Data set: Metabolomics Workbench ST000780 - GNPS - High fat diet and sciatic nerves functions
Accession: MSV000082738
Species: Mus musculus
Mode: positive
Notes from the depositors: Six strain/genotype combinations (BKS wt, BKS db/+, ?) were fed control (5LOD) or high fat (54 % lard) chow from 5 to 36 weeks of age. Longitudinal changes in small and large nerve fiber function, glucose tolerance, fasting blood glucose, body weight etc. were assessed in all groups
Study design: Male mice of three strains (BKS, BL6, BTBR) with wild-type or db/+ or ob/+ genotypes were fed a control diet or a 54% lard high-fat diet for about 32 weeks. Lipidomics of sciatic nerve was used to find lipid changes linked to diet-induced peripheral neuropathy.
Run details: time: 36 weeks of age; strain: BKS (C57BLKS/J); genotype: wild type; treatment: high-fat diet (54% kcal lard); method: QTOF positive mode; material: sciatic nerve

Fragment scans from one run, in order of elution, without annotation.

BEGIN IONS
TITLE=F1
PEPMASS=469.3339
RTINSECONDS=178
295.3211 11
296.3164 3
297.3229 8
313.3306 4
315.3356 5
328.3276 3
426.3041 7
451.3332 15
460.8486 3
469.3398 100
END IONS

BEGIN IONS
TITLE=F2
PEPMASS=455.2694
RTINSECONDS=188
320.1902 2
321.2098 100
335.0494 1
339.2223 7
377.2324 2
395.2473 17
397.3242 1
455.2679 55
END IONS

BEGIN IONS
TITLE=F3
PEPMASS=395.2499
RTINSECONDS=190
140.9841 8
195.0349 19
195.1271 4
201.0440 72
219.0571 5
294.0152 10
321.2079 100
339.2228 8
377.2755 8
378.3254 6
END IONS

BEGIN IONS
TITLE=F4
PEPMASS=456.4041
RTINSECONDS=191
100.1133 100
321.2108 23
322.2116 59
322.2646 6
327.0815 8
341.2966 8
396.2540 29
398.3290 8
439.3778 6
456.4034 66
END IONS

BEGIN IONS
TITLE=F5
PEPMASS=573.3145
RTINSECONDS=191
116.9672 2
119.0864 3
133.1028 2
161.1320 7
195.0348 18
217.0181 100
379.2850 19
510.2943 3
532.2245 4
573.3127 50
END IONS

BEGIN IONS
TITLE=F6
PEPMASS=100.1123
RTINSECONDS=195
53.0046 1
53.0418 4
55.0572 100
59.0629 1
83.0872 72
100.1139 56
END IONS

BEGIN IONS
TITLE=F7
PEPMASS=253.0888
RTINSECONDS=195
59.0628 38
88.9370 3
114.9529 4
116.9678 77
134.9794 5
152.9889 2
195.0352 100
253.0890 10
END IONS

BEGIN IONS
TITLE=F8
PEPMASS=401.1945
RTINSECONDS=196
289.0703 6
312.2909 1
323.2205 1
340.3557 4
341.0907 1
341.3595 12
383.3279 1
383.3396 1
384.2483 1
401.1923 100
END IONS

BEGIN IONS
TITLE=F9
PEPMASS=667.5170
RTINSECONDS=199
309.2083 22
323.2275 31
327.2058 2
341.2383 5
367.2878 1
383.2483 3
383.2726 3
563.2610 2
607.4913 29
667.5167 100
END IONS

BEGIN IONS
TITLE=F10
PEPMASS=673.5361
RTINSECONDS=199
328.3145 7
329.2420 100
329.3255 8
367.2820 19
367.3121 3
389.2462 2
548.0262 5
574.3851 3
574.4043 3
673.5323 50
END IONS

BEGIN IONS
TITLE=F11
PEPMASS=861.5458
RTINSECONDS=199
232.9834 6
325.0310 12
503.2375 35
517.2533 99
517.3145 2
518.2720 3
577.2764 69
765.4718 2
801.5215 34
861.5490 100
END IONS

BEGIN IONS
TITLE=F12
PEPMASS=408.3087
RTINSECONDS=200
81.0190 15
164.1043 8
178.1200 11
206.1503 11
220.1672 11
221.1742 79
250.1770 100
266.1732 22
362.3000 20
408.3076 48
END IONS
